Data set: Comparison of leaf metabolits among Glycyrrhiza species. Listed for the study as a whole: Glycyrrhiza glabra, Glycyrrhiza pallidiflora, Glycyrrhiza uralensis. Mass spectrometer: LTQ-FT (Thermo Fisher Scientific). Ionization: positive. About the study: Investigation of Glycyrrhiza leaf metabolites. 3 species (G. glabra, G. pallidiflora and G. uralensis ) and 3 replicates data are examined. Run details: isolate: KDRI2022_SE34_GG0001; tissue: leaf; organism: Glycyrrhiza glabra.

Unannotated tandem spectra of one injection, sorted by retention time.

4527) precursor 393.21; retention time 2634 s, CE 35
n	m/z	Rel. Int.
1	337.16	100.0
2	203.12	55.9
3	217.12	22.0
4	361.17	15.0
5	375.28	13.1
6	319.12	12.3
7	305.14	10.8
8	189.21	6.6
9	201.13	4.2
10	185.07	4.2
11	171.18	4.2
12	343.30	3.9
13	325.24	3.2
14	322.20	3.0

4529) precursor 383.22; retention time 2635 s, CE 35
n	m/z	Rel. Int.
1	327.20	100.0
2	271.13	19.2
3	205.19	3.6
4	315.23	3.1
5	191.13	2.8
6	259.13	2.6
7	257.07	2.3

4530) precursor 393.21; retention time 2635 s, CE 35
n	m/z	Rel. Int.
1	337.16	100.0
2	203.13	54.1
3	217.14	21.2
4	361.19	15.1
5	375.18	12.7
6	319.25	11.1
7	305.15	9.3
8	189.17	5.5
9	185.09	5.5
10	343.30	4.5
11	201.12	4.0
12	171.10	3.7
13	325.23	3.5
14	333.19	3.0

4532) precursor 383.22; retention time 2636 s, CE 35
n	m/z	Rel. Int.
1	327.19	100.0
2	271.15	19.5
3	205.12	3.8
4	315.18	3.2
5	191.21	3.0
6	259.21	2.3
7	257.17	2.1

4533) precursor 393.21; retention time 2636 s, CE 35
n	m/z	Rel. Int.
1	337.16	100.0
2	203.13	50.5
3	217.23	23.3
4	361.18	13.0
5	375.19	12.6
6	319.27	10.1
7	305.19	9.2
8	189.05	5.1
9	185.06	4.0
10	201.13	3.9
11	171.20	3.9
12	325.28	3.2
13	322.27	3.1
14	343.31	3.0

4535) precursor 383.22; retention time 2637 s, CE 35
n	m/z	Rel. Int.
1	327.15	100.0
2	271.14	18.9
3	205.13	3.7
4	315.18	3.3
5	259.25	3.0
6	191.10	2.9
7	257.10	2.4

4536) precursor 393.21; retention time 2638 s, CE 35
n	m/z	Rel. Int.
1	337.20	100.0
2	203.13	52.5
3	217.13	22.1
4	375.27	14.4
5	361.33	13.8
6	319.26	10.8
7	305.19	10.4
8	185.16	4.6
9	189.20	4.5
10	171.18	4.2
11	322.20	3.7
12	201.14	3.4
13	351.25	3.4
14	343.21	3.2

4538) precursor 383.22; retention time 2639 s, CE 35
n	m/z	Rel. Int.
1	327.18	100.0
2	271.14	19.8
3	205.14	3.3
4	315.21	3.1
5	191.17	3.1
6	259.22	2.4
7	257.09	2.3

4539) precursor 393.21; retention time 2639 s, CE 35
n	m/z	Rel. Int.
1	337.19	100.0
2	203.08	51.8
3	217.14	21.2
4	361.29	14.4
5	375.27	13.1
6	319.12	10.3
7	305.12	9.5
8	185.11	4.7
9	171.09	4.5
10	189.06	3.9
11	325.19	3.7
12	201.08	3.3
13	343.25	3.1
14	322.19	2.9

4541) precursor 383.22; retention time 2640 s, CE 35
n	m/z	Rel. Int.
1	327.16	100.0
2	271.12	18.2
3	205.16	3.8
4	191.14	3.3
5	315.22	3.0
6	257.14	2.4
7	259.11	2.4

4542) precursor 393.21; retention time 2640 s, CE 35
n	m/z	Rel. Int.
1	337.16	100.0
2	203.13	49.7
3	217.15	20.5
4	375.18	13.5
5	361.26	13.3
6	319.18	11.9
7	305.12	10.6
8	189.18	5.5
9	171.16	3.9
10	185.14	3.8
11	325.18	3.6
12	201.18	3.5
13	322.18	3.1
14	333.16	2.9

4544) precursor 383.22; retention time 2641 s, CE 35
n	m/z	Rel. Int.
1	327.17	100.0
2	271.12	19.7
3	191.24	3.3
4	205.22	3.3
5	315.25	3.1
6	257.09	2.2
7	259.17	2.2

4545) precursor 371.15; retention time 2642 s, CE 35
n	m/z	Rel. Int.
1	179.04	100.0
2	315.19	24.9
3	255.14	8.9
4	353.19	7.7
5	329.14	6.8
6	297.10	6.3
7	311.13	5.8
8	273.17	4.5
9	245.10	2.5

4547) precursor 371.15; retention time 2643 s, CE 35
n	m/z	Rel. Int.
1	179.07	100.0
2	315.08	19.0
3	255.13	6.5
4	353.15	6.4
5	297.12	5.7
6	329.17	4.9
7	311.23	4.7
8	273.10	3.0
9	245.18	2.3

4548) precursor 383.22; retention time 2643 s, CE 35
n	m/z	Rel. Int.
1	327.18	100.0
2	271.17	20.8
3	205.15	3.8
4	315.24	3.2
5	191.21	3.2
6	257.20	2.3
7	259.10	2.3

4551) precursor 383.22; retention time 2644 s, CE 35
n	m/z	Rel. Int.
1	327.15	100.0
2	271.14	19.0
3	205.17	3.9
4	191.13	3.1
5	315.25	3.0
6	257.21	2.6
7	259.19	2.3
8	365.27	2.3

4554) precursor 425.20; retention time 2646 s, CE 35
n	m/z	Rel. Int.
1	407.16	100.0
2	369.16	64.7
3	221.14	29.3
4	351.19	7.8

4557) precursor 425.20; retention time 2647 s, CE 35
n	m/z	Rel. Int.
1	407.15	100.0
2	369.13	62.3
3	221.11	29.3
4	351.16	8.6

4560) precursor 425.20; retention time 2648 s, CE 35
n	m/z	Rel. Int.
1	407.17	100.0
2	369.14	61.6
3	221.16	29.0
4	351.22	8.4
5	165.04	2.0

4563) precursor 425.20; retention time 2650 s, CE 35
n	m/z	Rel. Int.
1	407.16	100.0
2	369.13	64.4
3	221.08	28.8
4	351.18	9.5
5	337.20	2.2
6	165.11	2.0

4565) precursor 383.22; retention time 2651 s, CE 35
n	m/z	Rel. Int.
1	327.17	100.0
2	191.11	6.6
3	271.20	4.7
4	205.21	3.3
5	315.17	3.2
6	309.23	2.2
7	365.24	2.1

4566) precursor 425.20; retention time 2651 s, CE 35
n	m/z	Rel. Int.
1	407.18	100.0
2	369.16	63.7
3	221.13	29.2
4	351.14	8.4
5	337.21	3.2

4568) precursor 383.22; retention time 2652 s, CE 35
n	m/z	Rel. Int.
1	327.17	100.0
2	191.09	7.1
3	271.22	4.6
4	315.28	3.0
5	205.13	3.0
6	309.22	2.3

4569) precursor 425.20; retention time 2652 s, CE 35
n	m/z	Rel. Int.
1	407.20	100.0
2	369.15	69.6
3	221.08	28.7
4	351.13	8.3
5	337.16	3.8

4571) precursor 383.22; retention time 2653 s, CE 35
n	m/z	Rel. Int.
1	327.14	100.0
2	191.15	7.6
3	271.17	4.5
4	315.28	3.4
5	205.21	3.0

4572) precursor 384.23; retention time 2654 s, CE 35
n	m/z	Rel. Int.
1	328.13	100.0
2	327.17	20.9
3	191.15	6.1
4	192.14	5.5
5	272.20	4.0
6	366.20	3.3
7	316.30	3.1
8	310.21	3.0
9	205.13	2.6
10	206.23	2.2

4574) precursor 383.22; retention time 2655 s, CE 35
n	m/z	Rel. Int.
1	327.16	100.0
2	191.11	7.3
3	271.17	4.5
4	315.27	3.4
5	205.22	2.7
6	309.17	2.4
7	365.32	2.3

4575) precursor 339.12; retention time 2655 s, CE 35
n	m/z	Rel. Int.
1	283.09	100.0
2	284.11	4.0

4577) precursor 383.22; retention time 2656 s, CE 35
n	m/z	Rel. Int.
1	327.16	100.0
2	191.14	7.6
3	271.15	4.7
4	315.23	3.7
5	205.11	3.1
6	365.27	2.3
7	259.15	2.2

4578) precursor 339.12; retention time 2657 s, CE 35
n	m/z	Rel. Int.
1	283.08	100.0
2	284.07	4.3

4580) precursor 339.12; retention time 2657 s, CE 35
n	m/z	Rel. Int.
1	283.08	100.0
2	284.12	3.9

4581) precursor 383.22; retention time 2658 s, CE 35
n	m/z	Rel. Int.
1	327.17	100.0
2	191.19	8.0
3	271.14	5.1
4	315.11	3.5
5	205.14	3.0
6	365.29	2.5
7	309.20	2.1

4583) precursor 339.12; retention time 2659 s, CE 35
n	m/z	Rel. Int.
1	283.11	100.0
2	284.09	4.1

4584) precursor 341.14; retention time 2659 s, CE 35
n	m/z	Rel. Int.
1	323.22	100.0
2	285.10	32.4
3	269.21	15.0
4	237.09	7.2
5	284.29	5.0
6	179.11	2.1

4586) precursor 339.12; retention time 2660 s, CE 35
n	m/z	Rel. Int.
1	283.08	100.0
2	284.11	3.7

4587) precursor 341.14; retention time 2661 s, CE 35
n	m/z	Rel. Int.
1	323.17	100.0
2	285.13	51.8
3	284.18	19.0
4	269.13	15.9
5	237.16	7.3
6	283.16	3.5
7	267.19	2.3
8	179.12	2.2

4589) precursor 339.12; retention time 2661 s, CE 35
n	m/z	Rel. Int.
1	283.07	100.0
2	284.12	2.1

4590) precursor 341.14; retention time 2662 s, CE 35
n	m/z	Rel. Int.
1	323.15	100.0
2	285.11	78.1
3	284.20	36.1
4	269.13	16.0
5	283.21	8.4
6	237.13	7.2
7	179.05	2.8
8	267.11	2.6

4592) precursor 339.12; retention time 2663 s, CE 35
n	m/z	Rel. Int.
1	283.09	100.0

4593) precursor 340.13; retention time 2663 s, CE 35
n	m/z	Rel. Int.
1	284.09	100.0
2	283.15	83.9

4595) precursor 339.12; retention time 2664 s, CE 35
n	m/z	Rel. Int.
1	283.08	100.0

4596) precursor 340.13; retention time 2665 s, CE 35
n	m/z	Rel. Int.
1	284.09	100.0
2	283.16	75.8

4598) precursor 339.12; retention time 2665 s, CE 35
n	m/z	Rel. Int.
1	283.08	100.0

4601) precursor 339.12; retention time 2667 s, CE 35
n	m/z	Rel. Int.
1	283.10	100.0

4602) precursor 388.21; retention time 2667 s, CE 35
n	m/z	Rel. Int.
1	371.06	100.0
2	315.02	15.8
3	329.07	3.1

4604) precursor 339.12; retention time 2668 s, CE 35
n	m/z	Rel. Int.
1	283.09	100.0

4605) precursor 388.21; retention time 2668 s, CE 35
n	m/z	Rel. Int.
1	371.05	100.0
2	315.13	15.2
3	329.18	2.9

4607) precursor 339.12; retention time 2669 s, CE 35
n	m/z	Rel. Int.
1	283.11	100.0

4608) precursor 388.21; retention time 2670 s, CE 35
n	m/z	Rel. Int.
1	371.03	100.0
2	315.08	14.9
3	329.11	3.1

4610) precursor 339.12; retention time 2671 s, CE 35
n	m/z	Rel. Int.
1	283.08	100.0

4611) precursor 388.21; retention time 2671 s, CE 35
n	m/z	Rel. Int.
1	371.03	100.0
2	315.09	15.0
3	329.12	3.1

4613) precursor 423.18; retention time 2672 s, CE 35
n	m/z	Rel. Int.
1	367.18	100.0
2	405.28	7.8
3	349.15	4.4

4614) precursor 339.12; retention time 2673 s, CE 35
n	m/z	Rel. Int.
1	283.09	100.0

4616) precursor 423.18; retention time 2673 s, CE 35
n	m/z	Rel. Int.
1	367.15	100.0
2	405.17	7.0
3	349.26	4.5

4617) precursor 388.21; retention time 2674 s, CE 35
n	m/z	Rel. Int.
1	371.07	100.0
2	315.09	14.7
3	329.19	3.2

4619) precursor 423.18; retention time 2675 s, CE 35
n	m/z	Rel. Int.
1	367.13	100.0
2	405.27	6.8
3	349.28	4.1

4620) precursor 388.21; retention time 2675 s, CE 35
n	m/z	Rel. Int.
1	371.09	100.0
2	315.06	14.9
3	329.14	2.7

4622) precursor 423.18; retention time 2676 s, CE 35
n	m/z	Rel. Int.
1	367.15	100.0
2	405.27	6.9
3	349.16	4.4

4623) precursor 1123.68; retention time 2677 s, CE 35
n	m/z	Rel. Int.
1	1065.60	100.0
2	1105.65	24.3
3	994.61	7.8
4	1037.64	4.2
5	1095.65	3.7
6	1066.64	3.4
7	863.41	2.6

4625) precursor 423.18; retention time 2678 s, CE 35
n	m/z	Rel. Int.
1	367.13	100.0
2	405.19	6.4
3	349.18	4.6
